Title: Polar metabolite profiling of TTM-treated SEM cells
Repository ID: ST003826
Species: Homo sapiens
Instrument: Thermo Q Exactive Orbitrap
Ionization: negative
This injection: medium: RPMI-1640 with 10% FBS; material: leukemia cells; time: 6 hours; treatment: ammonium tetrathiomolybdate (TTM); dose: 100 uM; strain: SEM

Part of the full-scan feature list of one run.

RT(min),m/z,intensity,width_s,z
8.71,99.008,1.8e6,28,-
8.71,252.033,1.4e6,17,-
8.71,421.062,7.0e5,26,-
8.71,369.044,6.4e5,18,-
8.71,703.099,6.0e5,18,-
8.71,743.046,5.3e5,9,-
8.71,251.077,4.4e5,33,-
8.73,451.021,1.5e6,15,-
8.73,164.983,1.3e6,11,-
8.73,171.139,7.3e5,81,-
8.73,171.102,5.1e5,101,-
8.73,255.992,4.7e5,14,-
8.73,146.046,4.6e5,16,-
8.75,143.071,4.1e5,120,-
8.75,126.019,3.8e5,42,-
8.75,170.045,3.6e5,46,-
8.76,367.068,3.1e6,26,1
8.76,88.040,1.7e6,18,-
8.76,168.012,1.4e6,15,-
8.76,218.924,9.7e5,15,-
8.76,191.036,8.4e5,33,-
8.76,249.025,8.0e5,16,-
8.76,220.082,7.6e5,26,-
8.76,165.057,6.7e5,10,-
8.76,84.770,5.0e5,16,-
8.76,157.050,3.7e5,52,-
8.78,229.958,1.1e6,16,-
8.78,253.056,1.1e6,44,-
8.78,431.103,8.0e5,25,-
8.78,366.072,7.4e5,9,-
8.78,92.047,5.2e5,12,-
8.78,260.040,5.1e5,14,-
8.78,452.022,4.7e5,9,-
8.78,312.071,4.1e5,24,-
8.78,398.072,3.5e5,13,-
8.78,359.083,3.5e5,10,-
8.78,212.002,3.4e5,10,-
8.80,411.094,2.1e6,14,-
8.80,221.030,1.6e6,14,-
8.80,395.063,8.2e5,18,-
8.80,171.041,7.2e5,14,-
8.80,164.984,5.6e5,5,-
8.80,268.017,4.6e5,25,-
8.80,291.083,3.2e5,31,-
8.80,245.077,2.6e5,12,-
8.82,426.936,2.7e6,7,-
8.82,248.045,2.3e6,6,-
8.82,259.984,2.2e6,7,-
8.82,334.046,2.1e6,7,-
8.82,396.970,1.9e6,12,-
8.82,325.023,1.7e6,23,-
8.82,138.986,1.4e6,6,-
8.82,350.974,1.0e6,17,-
8.82,267.071,8.3e5,32,-
8.82,260.992,8.0e5,7,-
8.82,100.040,6.9e5,47,-
8.82,373.025,4.8e5,9,-
8.82,73.029,4.5e5,53,-
8.82,163.061,4.4e5,13,-
8.82,271.066,4.3e5,10,-
8.82,139.023,4.3e5,15,-
8.82,429.088,4.1e5,12,-
8.82,299.061,3.9e5,10,-
8.82,363.995,2.7e5,16,-
8.82,298.038,2.4e5,10,-
8.84,321.082,3.6e6,35,1
8.84,351.073,8.0e5,7,-
8.84,155.000,7.9e5,43,-
8.84,108.045,5.0e5,30,-
8.86,197.808,2.4e6,6,-
8.86,279.058,1.9e6,8,-
8.86,195.810,1.6e6,10,-
8.86,132.868,1.6e6,14,-
8.86,199.805,8.7e5,10,-
8.86,373.098,6.1e5,29,-
8.86,382.088,4.5e5,22,-
8.86,195.030,4.3e5,15,-
8.86,294.082,4.1e5,35,-
8.86,136.863,4.0e5,10,-
8.86,128.010,3.9e5,28,-
8.86,290.052,3.5e5,14,-
8.86,192.030,3.3e5,9,-
8.86,165.058,2.7e5,8,-
8.88,86.024,3.3e5,36,-
8.90,272.088,2.3e6,65,1
8.90,269.013,1.2e6,31,-
8.90,123.902,4.8e5,36,-
8.90,201.981,3.9e5,130,-
8.90,118.004,3.2e5,33,-
8.90,200.028,3.1e5,10,-
8.92,291.035,2.1e6,31,-
8.92,346.055,1.7e6,15,-
8.92,296.040,5.3e5,23,-
8.92,222.998,3.6e5,12,-
8.92,136.891,3.3e5,8,-
8.92,200.997,2.2e5,6,-
8.94,828.149,3.6e5,5,-
8.94,282.061,2.0e5,6,-
8.96,540.052,1.9e6,14,-
8.96,383.082,6.9e5,10,-
